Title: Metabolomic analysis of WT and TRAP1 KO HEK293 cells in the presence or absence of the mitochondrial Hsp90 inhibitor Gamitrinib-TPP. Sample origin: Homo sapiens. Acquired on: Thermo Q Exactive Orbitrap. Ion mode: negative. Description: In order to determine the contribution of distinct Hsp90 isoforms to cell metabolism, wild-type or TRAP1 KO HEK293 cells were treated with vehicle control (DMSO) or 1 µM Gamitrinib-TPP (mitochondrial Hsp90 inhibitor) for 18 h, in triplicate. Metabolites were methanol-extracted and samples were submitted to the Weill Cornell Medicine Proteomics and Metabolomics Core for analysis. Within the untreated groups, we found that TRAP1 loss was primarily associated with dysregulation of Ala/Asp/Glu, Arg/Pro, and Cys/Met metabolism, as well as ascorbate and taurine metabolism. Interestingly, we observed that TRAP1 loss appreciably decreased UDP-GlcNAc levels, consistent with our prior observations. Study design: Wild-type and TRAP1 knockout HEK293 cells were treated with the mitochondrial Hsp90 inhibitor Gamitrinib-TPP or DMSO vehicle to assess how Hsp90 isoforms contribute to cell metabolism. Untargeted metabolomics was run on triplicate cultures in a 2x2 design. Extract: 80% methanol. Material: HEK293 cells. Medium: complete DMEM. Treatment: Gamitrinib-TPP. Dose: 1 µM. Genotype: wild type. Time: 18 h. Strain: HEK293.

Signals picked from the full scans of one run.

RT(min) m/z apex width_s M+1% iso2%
2.50 149.061 3.0e4 23 - -
2.50 127.999 2.6e4 11 - -
2.55 249.032 2.3e4 8 - -
2.55 141.025 2.3e4 15 - -
2.57 137.011 2.4e4 63 - -
2.61 150.056 2.4e4 19 - -
2.61 164.984 2.4e4 93 - -
2.64 144.046 2.8e4 9 - -
2.66 270.117 5.3e4 11 - -
2.68 155.108 4.6e4 13 - -
2.70 155.010 2.6e4 15 - -
2.73 141.023 4.9e4 69 - -
2.73 357.156 3.2e4 13 - -
2.75 201.113 4.4e4 11 - -
2.75 297.135 3.1e4 15 - -
2.75 199.134 2.6e4 43 - -
2.77 187.007 3.1e5 9 9 -
2.77 277.018 2.6e4 11 - -
2.77 546.283 2.3e4 8 - -
2.79 127.999 2.5e4 16 - -
2.84 202.091 3.6e4 8 - -
2.86 155.010 2.8e4 15 - -
2.88 91.030 8.2e4 41 - -
2.88 498.290 4.3e4 17 - -
2.90 250.109 2.6e4 7 - -
2.93 239.033 1.1e5 9 - -
2.93 221.119 4.4e4 13 - -
2.95 351.034 4.6e4 11 - -
2.99 141.012 4.6e4 7 - -
3.04 130.041 3.1e4 24 - -
3.04 164.010 2.5e4 27 - -
3.04 145.015 2.5e4 16 - -
3.06 216.124 5.0e4 9 - -
3.08 242.176 2.9e5 5 - -
3.08 241.073 2.0e5 9 - -
3.08 235.120 1.2e5 8 - -
3.08 188.039 9.8e4 5 20 -
3.08 265.131 5.9e4 8 - -
3.08 301.108 5.3e4 8 - -
3.08 247.120 3.2e4 9 - -
3.08 155.010 2.9e4 28 - -
3.08 130.096 2.7e4 19 - -
3.11 185.028 6.2e4 8 - -
3.11 183.066 5.1e4 5 - -
3.11 173.118 4.7e4 7 - -
3.11 127.999 2.5e4 23 - -
3.11 187.134 2.5e4 5 - -
3.13 112.981 2.1e5 7 - -
3.13 113.018 7.7e4 16 - -
3.13 112.979 5.9e4 7 - -
3.13 448.307 5.1e4 7 - -
3.13 112.994 3.7e4 12 - -
3.13 228.161 2.9e4 5 - -
3.13 149.061 2.8e4 8 - -
3.13 213.964 2.7e4 14 - -
3.13 185.057 2.6e4 48 - -
3.13 180.030 2.3e4 125 - -
3.15 248.961 2.4e5 11 - -
3.15 172.991 2.3e5 14 - -
3.15 226.979 2.1e5 12 - -
3.15 174.986 1.4e5 17 - -
3.15 152.978 6.4e4 13 - -
3.17 170.944 8.8e4 16 - -
3.17 101.981 6.5e4 30 - -
3.17 233.041 3.9e4 37 - -
3.17 101.002 3.4e4 13 - -
3.17 172.941 3.1e4 15 - -
3.17 219.010 3.1e4 18 - -
3.17 119.031 2.4e4 272 - -
3.19 141.012 5.0e4 60 - -
3.19 252.981 4.8e4 20 - -
3.21 112.954 9.8e4 14 - -
3.21 103.977 3.6e4 15 - -
3.21 150.042 2.7e4 172 - -
3.21 344.958 2.7e4 81 - -
3.21 112.994 2.4e4 16 - -
3.24 112.989 1.8e5 18 - -
3.24 143.036 4.8e4 8 - -
3.24 198.976 2.3e4 267 - -
3.24 112.973 2.3e4 12 - -
3.26 133.041 2.7e4 70 - -
3.28 182.046 4.4e4 32 - -
3.30 356.104 1.2e5 31 - -
3.30 141.012 4.6e4 18 - -
3.30 165.979 2.6e4 18 - -
3.35 129.061 4.9e4 37 - -
3.35 131.060 4.1e4 37 - -
3.35 296.082 3.7e4 32 - -
3.35 119.039 2.3e4 13 - -
3.37 368.977 2.4e4 28 - -
3.39 129.051 4.4e4 31 - -
3.41 129.019 1.1e5 11 - -
3.41 129.060 3.3e4 32 - -
3.44 141.012 4.8e4 20 - -
3.44 165.056 3.1e4 41 - -
3.44 144.020 2.9e4 8 - -
3.44 130.041 2.7e4 19 - -
3.46 211.059 1.4e5 40 - -
3.46 116.026 1.4e5 237 - -
3.46 91.030 9.1e4 81 - -
